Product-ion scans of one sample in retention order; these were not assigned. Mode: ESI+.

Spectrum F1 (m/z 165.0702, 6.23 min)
m=53.937;h=5 m=129.039;h=5 m=135.955;h=6 m=165.071;h=100

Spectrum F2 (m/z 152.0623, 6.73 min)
m=65.903;h=8 m=84.040;h=7 m=84.866;h=7 m=107.960;h=15 m=132.948;h=9 m=152.062;h=100

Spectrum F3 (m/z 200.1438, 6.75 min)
m=50.947;h=2 m=126.916;h=3 m=133.161;h=3 m=200.144;h=100

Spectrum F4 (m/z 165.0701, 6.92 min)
m=105.004;h=6 m=116.053;h=6 m=124.076;h=7 m=132.057;h=7 m=137.097;h=18 m=145.983;h=6 m=154.146;h=6 m=165.071;h=100

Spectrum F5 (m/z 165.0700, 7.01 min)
m=65.098;h=5 m=73.875;h=6 m=89.866;h=5 m=105.069;h=5 m=137.096;h=14 m=165.071;h=100

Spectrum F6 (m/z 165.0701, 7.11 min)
m=52.068;h=4 m=59.025;h=5 m=59.082;h=5 m=66.906;h=5 m=66.957;h=5 m=68.991;h=5 m=137.011;h=6 m=137.096;h=7 m=140.060;h=5 m=147.081;h=6 m=165.070;h=100

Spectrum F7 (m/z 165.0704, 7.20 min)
m=64.091;h=6 m=67.060;h=7 m=92.917;h=6 m=106.017;h=11 m=137.097;h=7 m=140.905;h=7 m=159.917;h=6 m=165.071;h=100

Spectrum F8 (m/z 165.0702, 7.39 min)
m=57.084;h=4 m=57.889;h=5 m=60.036;h=5 m=102.934;h=6 m=116.025;h=5 m=136.889;h=6 m=137.096;h=10 m=165.071;h=100

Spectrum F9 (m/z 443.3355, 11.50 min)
m=73.967;h=7 m=79.065;h=5 m=79.960;h=7 m=124.102;h=7 m=174.933;h=6 m=202.174;h=7 m=218.744;h=7 m=243.854;h=7 m=279.214;h=10 m=282.759;h=11 m=321.754;h=7 m=380.170;h=7 m=407.149;h=7 m=443.336;h=100

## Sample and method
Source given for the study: environmental samples
Study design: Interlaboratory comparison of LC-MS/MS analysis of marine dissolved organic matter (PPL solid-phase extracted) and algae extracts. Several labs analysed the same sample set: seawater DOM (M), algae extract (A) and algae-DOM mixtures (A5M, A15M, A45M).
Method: laboratory 4
Material: algae extract 5% in marine DOM
Extract: PPL solid-phase extraction
Dataset: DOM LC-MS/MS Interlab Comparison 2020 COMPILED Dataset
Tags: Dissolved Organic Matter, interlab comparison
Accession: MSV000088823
